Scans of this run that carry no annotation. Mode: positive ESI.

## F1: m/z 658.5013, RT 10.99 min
179.0653 2
181.0873 3
221.1562 2
225.0759 5
259.2375 2
265.1230 2
276.1851 2
286.1661 5
288.1918 3
319.2244 2
322.1224 3
336.2896 2
343.1549 2
432.2348 2
434.2520 5
435.2538 3
489.3123 2
546.3808 17
547.3793 7
547.4249 2
548.3879 3
549.3414 4
590.3899 2
601.4525 2
640.5020 3
643.7592 2
656.4843 6
658.5009 100

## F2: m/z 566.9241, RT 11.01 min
95.0887 8
146.0666 7
253.2712 6
260.1659 9
264.2673 100
265.2718 18
272.1994 27
273.2023 6
279.0597 5
281.2953 8
282.2796 38
284.2845 7
285.1679 6
286.1802 20
288.1943 8
299.3044 14
300.9102 6
309.3239 9
310.3094 22
311.3160 8
313.1814 31
327.1935 20
327.3391 7
328.1971 6
525.8950 7
526.9051 6
548.5464 11
564.4327 6

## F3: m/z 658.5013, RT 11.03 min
97.0033 6
117.0717 5
135.0838 9
172.2013 5
215.1772 5
240.1584 7
258.1685 14
260.1654 7
276.1836 13
286.1642 34
287.1884 7
355.3351 9
383.3267 9
546.3782 6
602.4232 6
640.4963 9
656.4551 6
656.4970 4
658.4997 100

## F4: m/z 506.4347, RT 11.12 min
97.1026 2
123.1170 2
151.0808 2
160.0752 2
167.0291 2
169.0476 1
185.0817 2
209.0811 1
212.0899 1
224.1042 2
224.1661 3
225.1688 2
236.2367 1
252.2664 2
254.1553 2
260.1624 4
264.2682 12
270.1852 15
271.1902 3
273.1349 2
282.2857 2
285.1360 1
288.1990 2
291.2268 2
312.1226 2
361.1696 2
504.4156 6
506.4351 100

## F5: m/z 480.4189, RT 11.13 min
173.0867 1
177.0867 2
224.1626 3
231.0961 2
235.1293 2
236.1348 2
237.1054 1
252.0912 2
256.1731 4
257.1743 3
261.1855 2
281.1594 2
310.2176 2
335.1847 2
409.2042 2
419.2102 2
464.3868 2
478.3694 2
478.4040 14
480.4185 100

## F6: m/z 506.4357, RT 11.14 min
82.0650 1
85.1032 2
109.1042 2
139.0708 1
193.0885 1
197.0795 1
201.1693 1
207.1322 1
235.1302 1
243.1656 1
249.1403 1
251.0873 2
264.2667 4
264.2885 1
270.1843 17
271.1898 4
272.1976 3
306.2100 1
312.2336 1
333.1672 2
389.2686 2
407.2702 1
433.3984 1
501.8427 1
504.3562 1
504.4171 3
504.5104 2
506.4345 100

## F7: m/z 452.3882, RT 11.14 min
111.1147 2
124.0828 2
167.9925 2
169.1558 2
184.0632 2
193.0473 2
203.1055 2
211.0889 3
242.1574 3
244.1683 15
245.1735 7
251.0572 2
290.3002 2
312.2818 2
345.2405 2
365.1983 2
395.3805 2
450.3825 2
452.3885 100

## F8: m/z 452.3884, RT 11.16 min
79.0541 4
83.0478 3
111.0800 5
123.0383 6
181.0835 3
201.0332 4
223.0953 5
243.1571 6
244.1702 36
245.1698 11
269.1017 3
281.1337 3
283.1141 3
333.1560 3
351.2460 3
362.3912 4
390.2016 3
395.2061 3
433.3265 4
452.3883 100

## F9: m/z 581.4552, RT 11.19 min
288.1967 8
297.2069 6
301.2129 100
302.2158 26
303.2228 5
525.8994 4
579.5015 7
581.4580 21

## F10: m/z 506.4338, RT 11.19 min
138.0572 2
151.0420 2
173.0813 2
177.1328 2
183.1740 2
221.1162 2
232.1286 2
237.1084 3
244.1635 2
251.0926 2
255.1198 2
264.2672 3
268.1750 3
270.1850 13
271.1843 2
272.2035 8
363.2246 2
413.2943 2
504.3192 2
504.4207 5
506.4365 100

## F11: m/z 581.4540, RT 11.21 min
297.2040 3
301.2130 100
302.2167 20
581.4549 18

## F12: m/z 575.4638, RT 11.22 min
97.0857 2
99.0814 2
109.1010 2
123.1151 2
132.0675 2
137.1324 3
153.0979 3
183.0681 3
185.0864 3
186.0860 2
199.1269 3
232.1767 2
243.2098 4
279.2332 4
294.1852 19
295.1969 2
296.2007 44
297.2018 3
317.8899 3
319.2247 18
320.2312 4
320.2830 2
365.2649 2
367.2202 2
463.3096 2
573.4134 3
573.4460 5
575.4654 100

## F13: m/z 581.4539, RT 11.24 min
288.1958 5
296.2030 5
297.2050 6
301.2133 100
302.2179 26
303.2241 3
581.4578 12

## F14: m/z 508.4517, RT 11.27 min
82.0723 1
125.1324 1
173.0813 1
175.0647 1
182.1932 1
214.1308 2
237.1062 1
244.1704 1
254.1080 1
265.2750 1
270.1866 7
271.1876 3
272.2006 15
272.2377 1
273.2036 2
275.1421 1
279.2627 1
284.2068 1
293.1321 1
447.3171 1
506.3638 1
506.4354 25
506.5096 1
508.4525 100

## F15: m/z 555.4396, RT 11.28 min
99.0453 4
138.0682 4
166.1414 4
212.1671 7
237.1065 5
260.1652 23
260.2149 7
261.1661 7
264.2557 5
272.1007 5
272.1701 7
273.1790 15
274.1837 12
284.2307 5
286.2027 7
288.1959 100
289.1999 16
290.2049 8
299.1987 4
301.2112 7
313.1809 18
314.2117 6
316.2250 10
316.2515 6
354.3409 10
364.2761 5
411.3086 4
553.3846 12

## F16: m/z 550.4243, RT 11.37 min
160.0767 3
172.0766 3
260.1621 3
268.1690 17
269.1718 3
270.1827 21
271.1903 5
286.1797 100
287.1836 26
288.1946 30
289.1999 11
550.4232 9

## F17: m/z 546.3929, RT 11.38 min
67.0525 5
81.0709 5
83.0734 4
109.1007 4
125.1301 4
141.0902 4
142.9423 4
162.0589 4
163.0747 6
165.0894 4
175.1517 4
181.0505 32
182.0547 5
206.0596 4
209.0808 4
235.2405 4
244.1339 4
249.2494 4
260.1682 8
265.1435 4
266.1516 7
268.1687 14
284.1714 4
286.1792 100
288.1957 81
294.1864 4
544.4744 3

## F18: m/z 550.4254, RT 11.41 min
260.1642 7
268.1692 5
270.1844 10
286.1800 25
287.1820 7
288.1954 100
289.1980 20
550.4243 3

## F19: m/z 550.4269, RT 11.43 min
260.1647 11
268.1692 6
270.1854 11
286.1794 31
287.1833 5
288.1954 100
289.1986 23
550.4339 4

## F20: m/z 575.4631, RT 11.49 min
137.1317 7
145.0806 6
181.0428 6
182.0524 7
188.0746 6
207.1728 5
235.1269 5
259.2072 7
268.0898 6
268.1875 7
271.1116 5
314.2076 10
322.1869 7
329.1676 5
535.2278 6
575.4623 100

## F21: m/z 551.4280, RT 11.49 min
260.1626 16
264.2676 6
268.1704 7
270.1866 6
286.1784 15
288.1947 100
289.1985 16
290.2048 3

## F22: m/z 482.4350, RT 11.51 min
86.0585 5
95.0856 4
140.1514 7
142.1566 5
147.0425 4
214.1774 11
228.1892 12
229.1985 7
252.2688 5
270.1858 8
272.2011 29
309.1730 8
335.1819 4
338.2972 9
391.2312 4
480.4224 41
482.4349 100

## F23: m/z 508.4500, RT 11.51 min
132.0851 3
244.1686 3
248.1634 6
250.1431 3
263.2017 3
270.1830 12
272.1984 6
273.1371 3
273.2051 6
274.2128 3
281.0935 3
337.1941 3
506.4365 25
508.4487 100

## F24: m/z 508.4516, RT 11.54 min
212.2343 2
219.0932 2
244.1711 5
249.1481 2
269.1349 2
270.1833 9
271.1866 2
272.1704 1
272.2017 13
273.2104 3
281.2939 2
297.2022 2
299.1567 2
506.4413 10
508.4500 100

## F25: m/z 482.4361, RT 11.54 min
101.0719 4
199.1313 2
244.1668 10
251.0946 4
270.1840 4
271.1919 2
272.1990 8
407.2130 3
480.4172 17
482.4349 100

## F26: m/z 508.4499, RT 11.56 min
83.0878 2
97.0978 2
152.0746 2
185.0937 1
212.0914 1
225.1113 1
228.1397 1
242.2063 1
245.1724 2
249.1911 1
253.1012 1
270.1824 2
271.1810 1
272.1997 16
273.2040 5
274.2098 1
279.1224 2
279.1510 1
282.2744 2
299.2762 1
343.1746 2
375.2331 2
447.3098 1
448.2741 2
506.4332 6
508.4500 100

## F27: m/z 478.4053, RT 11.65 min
95.0857 4
110.0681 3
147.0458 3
177.0860 3
185.0840 6
195.0990 3
195.1675 3
197.0880 3
200.1006 3
242.1576 3
244.1706 9
252.1355 3
270.1877 7
271.1834 3
272.2057 4
351.1796 4
385.1599 3
476.3905 4
478.4027 100

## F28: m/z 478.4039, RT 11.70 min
173.0790 1
185.0812 1
193.0839 1
242.1550 2
244.1709 4
257.1722 2
268.1672 1
270.1852 5
277.1771 2
296.9174 2
379.9200 1
419.3166 1
433.2939 1
476.3896 3
478.4049 100

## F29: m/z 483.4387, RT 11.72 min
139.0352 4
146.0570 3
155.0735 6
177.0906 3
195.0999 5
203.1031 3
229.2043 3
233.1203 4
235.0976 4
244.1683 25
245.1773 5
255.1472 3
272.2046 8
273.2027 3
275.1755 4
351.1830 4
393.2610 4
481.2367 4
481.2635 3
481.4292 9
483.4389 100

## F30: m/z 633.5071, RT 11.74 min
123.0451 4
137.0562 2
199.1732 2
253.1045 3
259.1436 3
271.1531 3
298.1612 3
352.1900 2
430.3065 3
451.4008 3
504.8155 3
549.2680 2
572.5099 2
631.1234 2
631.4839 3
633.5027 100

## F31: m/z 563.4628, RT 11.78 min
123.0348 3
125.1357 3
139.1171 2
151.1483 2
181.0789 5
209.0768 2
251.0899 2
270.1848 2
282.1797 3
282.2790 5
284.1666 2
300.9159 2
302.2113 5
313.1580 2
321.1328 3
332.2513 3
343.0822 2
343.9309 2
357.1445 2
391.3125 2
466.8748 2
504.4163 2
505.2053 2
525.8883 4
527.8963 2
561.4081 3
561.4890 8
563.4645 100

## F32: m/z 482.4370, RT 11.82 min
85.1004 2
137.0562 2
181.0822 7
223.0955 3
242.1528 5
244.1699 8
245.1752 6
253.0946 2
256.1617 2
270.1853 3
272.2015 7
273.1664 2
273.1998 6
279.1228 2
289.2125 2
329.1674 2
335.1874 2
341.1657 2
342.3008 2
352.1397 2
464.2724 2
480.4190 22
482.4356 100

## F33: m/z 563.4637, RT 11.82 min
87.0956 6
133.1022 4
151.1483 4
153.0878 4
165.0937 5
177.1662 5
186.1216 5
215.1454 4
231.1007 5
237.1832 4
239.1220 5
255.1173 4
286.1804 8
292.1728 5
296.2016 4
313.1632 5
331.1728 4
337.1674 4
365.1861 5
503.3806 4
525.9029 5
529.8950 5
541.9210 4
544.4705 6
561.2772 7
561.3865 4
561.4781 6
563.4650 100

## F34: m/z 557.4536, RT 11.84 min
301.2133 100
302.2182 20
557.4534 11

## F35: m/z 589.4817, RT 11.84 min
164.1079 4
237.1148 3
249.1110 2
267.2632 2
293.1540 2
301.9138 3
315.9337 2
317.2501 2
318.9321 3
331.2228 8
336.2494 2
358.9229 2
418.2315 2
443.2277 2
515.4483 2
528.9015 3
529.8934 6
531.9066 3
547.8987 2
587.4628 9
587.5539 2
589.4815 100

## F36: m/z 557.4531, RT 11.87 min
179.1043 3
301.2124 100
302.2177 25
557.4528 15

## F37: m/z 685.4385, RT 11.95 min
148.1156 3
685.4364 100

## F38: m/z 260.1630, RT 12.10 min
119.0676 5
175.0616 51
176.0668 9
188.0709 9
260.1614 100

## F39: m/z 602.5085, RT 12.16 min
179.1068 8
239.0873 5
247.7645 12
260.1649 5
282.2688 5
355.1733 7
440.2640 5
460.2830 5
485.3561 6
502.5054 9
503.5026 6
523.9039 7
524.8563 5
524.9174 5
525.8938 19
526.1484 5
526.8918 8
542.4868 16
543.9156 10
544.8971 6
600.8729 5
602.5096 100

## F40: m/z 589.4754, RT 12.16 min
195.0952 5
225.1930 6
271.0952 6
300.9124 6
310.2524 6
331.2183 6
333.2387 54
334.2425 12
371.1663 6
390.3464 6
503.3685 6
527.8834 6
529.8928 12
530.8861 7
531.4922 6
587.5461 12
589.4750 100

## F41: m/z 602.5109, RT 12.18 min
135.1163 5
201.1014 4
201.1551 4
205.1196 4
264.2663 4
265.0966 8
313.1597 7
329.1545 7
464.8669 5
473.3199 4
503.5021 4
520.5040 4
523.9009 10
525.8951 15
526.8965 6
542.4878 11
543.4929 10
543.9109 11
600.4406 5
600.4787 4
602.5115 100

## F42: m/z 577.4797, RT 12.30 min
96.0875 4
107.0845 5
122.0345 4
122.0796 4
123.0429 10
183.0608 4
193.0797 4
236.0957 4
264.2696 21
285.1306 4
291.2023 4
320.2008 4
348.1537 4
373.2933 4
478.8659 4
525.9005 4
557.6007 4
575.3773 8
575.4119 5
575.6404 4
577.4809 100

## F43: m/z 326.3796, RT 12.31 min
183.0639 2
184.2063 5
186.2210 26
187.2221 3
284.2940 4
326.3778 100

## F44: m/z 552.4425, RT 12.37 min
270.1854 5
288.1951 100
289.1992 14
550.6301 18
552.4400 4

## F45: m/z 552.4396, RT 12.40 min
260.1632 11
270.1853 5
288.1954 100
289.1996 22
313.1816 5
550.6292 38

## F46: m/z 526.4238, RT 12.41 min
260.1640 39
261.1667 7
288.1954 100
289.1982 21
526.4265 4

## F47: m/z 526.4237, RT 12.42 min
260.1633 43
261.1674 6
288.1941 100
289.1977 17

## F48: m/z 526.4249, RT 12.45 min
260.1628 100
261.1676 16
288.1951 71
289.1978 10
526.4225 5

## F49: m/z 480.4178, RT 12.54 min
123.0445 1
142.1559 3
142.9473 2
160.0729 1
173.0780 1
200.1028 1
214.1847 1
227.2033 1
228.1950 6
236.1022 1
242.1518 4
244.1691 13
245.1735 2
264.1365 1
266.2827 1
267.1160 2
311.1097 1
340.3195 4
349.1595 2
354.3340 2
405.2316 1
407.2066 1
478.3516 1
478.4019 18
480.4171 100

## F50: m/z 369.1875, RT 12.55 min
60.0800 100
74.0597 60
139.0719 55
153.0545 47
156.0980 48
180.0668 47
193.0809 53
237.1119 79
240.2316 88
282.2764 72
366.3142 66
367.2120 56

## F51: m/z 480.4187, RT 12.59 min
69.0718 1
111.1227 1
138.0523 1
163.0707 1
217.1262 1
221.1127 1
228.1966 1
242.1540 2
244.1679 22
245.1715 3
309.1644 1
340.3217 1
341.3253 1
347.2698 1
355.3313 1
358.2424 1
463.2215 1
478.4032 6
480.4185 100

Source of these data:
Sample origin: Pseudomonas aeruginosa
Acquired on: impact
Preparation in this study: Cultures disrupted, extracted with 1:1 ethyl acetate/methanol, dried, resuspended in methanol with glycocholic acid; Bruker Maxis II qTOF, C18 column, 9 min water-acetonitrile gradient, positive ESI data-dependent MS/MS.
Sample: porcine gastric mucin % w/v: 0.5; strain: PAO1; time: 72 h; setting: static 24-well plate, 37 C; medium: Soothill artificial sputum medium
Study: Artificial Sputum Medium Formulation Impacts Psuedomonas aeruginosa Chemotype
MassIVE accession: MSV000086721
